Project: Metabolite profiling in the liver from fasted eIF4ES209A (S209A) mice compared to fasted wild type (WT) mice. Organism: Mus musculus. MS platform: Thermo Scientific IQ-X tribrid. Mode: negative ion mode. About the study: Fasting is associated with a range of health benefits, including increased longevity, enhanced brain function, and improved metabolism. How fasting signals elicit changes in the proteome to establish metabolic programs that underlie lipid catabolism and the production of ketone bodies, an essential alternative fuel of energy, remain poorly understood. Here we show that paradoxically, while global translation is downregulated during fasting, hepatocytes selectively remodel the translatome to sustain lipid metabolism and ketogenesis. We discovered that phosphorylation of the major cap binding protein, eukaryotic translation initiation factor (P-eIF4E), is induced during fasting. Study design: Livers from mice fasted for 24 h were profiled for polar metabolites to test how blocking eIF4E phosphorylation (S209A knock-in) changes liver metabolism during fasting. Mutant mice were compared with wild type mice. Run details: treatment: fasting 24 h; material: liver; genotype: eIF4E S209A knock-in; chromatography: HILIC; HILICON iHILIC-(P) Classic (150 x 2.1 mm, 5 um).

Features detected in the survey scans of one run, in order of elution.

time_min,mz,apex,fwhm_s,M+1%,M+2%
1.74,379.141,2.0e5,7,46,-
1.74,145.087,1.8e5,7,-,-
1.74,151.040,1.6e5,6,-,-
1.74,296.164,1.3e5,7,-,-
1.74,154.991,1.1e5,6,-,-
1.74,309.280,1.0e5,7,-,-
1.74,162.023,7.0e4,6,-,-
1.74,551.335,6.7e4,6,-,-
1.74,311.684,6.1e4,6,-,-
1.74,725.373,5.5e4,6,-,-
1.74,257.140,5.2e4,14,-,-
1.74,219.175,3.1e4,20,-,-
1.77,125.097,2.4e5,6,-,-
1.77,187.098,2.3e5,9,-,-
1.77,328.213,1.9e5,6,-,-
1.77,350.673,1.9e5,9,27,-
1.77,449.327,1.9e5,7,-,-
1.77,461.291,1.7e5,7,36,-
1.77,137.941,1.7e5,41,-,-
1.77,189.113,1.6e5,6,-,-
1.77,463.306,1.3e5,7,42,-
1.77,363.218,1.3e5,7,-,-
1.77,498.263,1.2e5,9,-,-
1.77,261.134,1.2e5,7,-,-
1.77,295.156,1.2e5,7,-,-
1.77,113.061,1.1e5,7,-,-
1.77,330.134,1.1e5,6,-,-
1.77,489.322,1.1e5,12,40,-
1.77,128.821,1.0e5,7,-,-
1.77,327.218,1.0e5,7,-,-
1.77,436.283,1.0e5,7,-,-
1.77,663.373,9.2e4,11,-,-
1.77,307.264,8.6e4,7,-,-
1.77,183.103,8.5e4,10,-,-
1.77,384.203,8.1e4,10,-,-
1.77,359.168,8.0e4,6,-,-
1.77,128.824,7.2e4,7,-,-
1.77,380.164,6.7e4,9,-,-
1.77,199.098,6.2e4,10,-,-
1.77,447.311,6.2e4,9,-,-
1.77,154.087,6.1e4,35,-,-
1.77,460.674,6.0e4,7,-,-
1.77,90.010,5.8e4,36,-,-
1.77,109.942,5.5e4,30,-,-
1.77,503.301,5.3e4,23,-,-
1.77,333.207,5.2e4,6,-,-
1.77,375.181,5.1e4,10,-,-
1.77,139.938,4.7e4,13,-,-
1.77,327.181,4.2e4,20,-,-
1.77,112.052,3.9e4,44,-,-
1.79,228.774,2.0e5,9,32,-
1.79,244.602,2.0e5,7,-,-
1.79,149.061,1.9e5,7,-,-
1.79,243.124,1.6e5,7,-,-
1.79,466.294,1.4e5,9,-,-
1.79,473.327,1.2e5,7,-,-
1.79,490.212,1.1e5,9,-,-
1.79,995.605,1.0e5,9,-,-
1.79,474.262,9.4e4,9,-,-
1.79,238.108,9.0e4,38,-,-
1.79,763.512,8.6e4,9,-,-
1.79,401.218,8.5e4,11,-,-
1.79,301.217,6.9e4,9,-,-
1.79,187.061,6.6e4,13,-,-
1.79,317.640,6.4e4,6,-,-
1.79,201.077,6.0e4,19,-,-
1.79,528.264,5.8e4,27,-,-
1.79,612.386,5.2e4,6,-,-
1.79,225.113,4.8e4,10,-,-
1.82,159.030,2.4e5,6,-,-
1.82,566.325,2.3e5,9,-,-
1.82,370.188,2.0e5,9,38,-
1.82,530.312,2.0e5,9,35,-
1.82,85.066,1.8e5,6,-,-
1.82,615.338,1.6e5,7,-,-
1.82,609.331,1.6e5,7,39,-
1.82,377.270,1.2e5,9,-,-
1.82,93.035,1.1e5,10,-,-
1.82,291.145,1.1e5,6,-,-
1.82,598.372,1.0e5,7,-,-
1.82,507.252,7.8e4,6,-,-
1.82,610.367,6.5e4,6,-,-
1.82,309.171,4.6e4,32,-,-
1.84,568.362,2.4e5,7,37,-
1.84,585.332,2.1e5,9,-,-
1.84,204.441,2.0e5,7,-,-
1.84,281.176,2.0e5,6,-,-
1.84,956.598,1.9e5,6,45,-
1.84,971.611,1.8e5,4,42,-
1.84,973.626,1.8e5,6,-,-
1.84,253.217,1.7e5,9,-,-
1.84,165.056,1.5e5,9,-,-
1.84,143.071,1.5e5,20,-,-
1.84,483.252,1.5e5,7,-,-
1.84,520.340,1.4e5,7,-,-
1.84,958.613,1.4e5,6,37,-
1.84,492.309,1.2e5,9,31,-
1.84,330.175,1.1e5,11,-,-
1.84,484.258,1.1e5,4,-,-
1.84,508.340,7.7e4,6,-,-
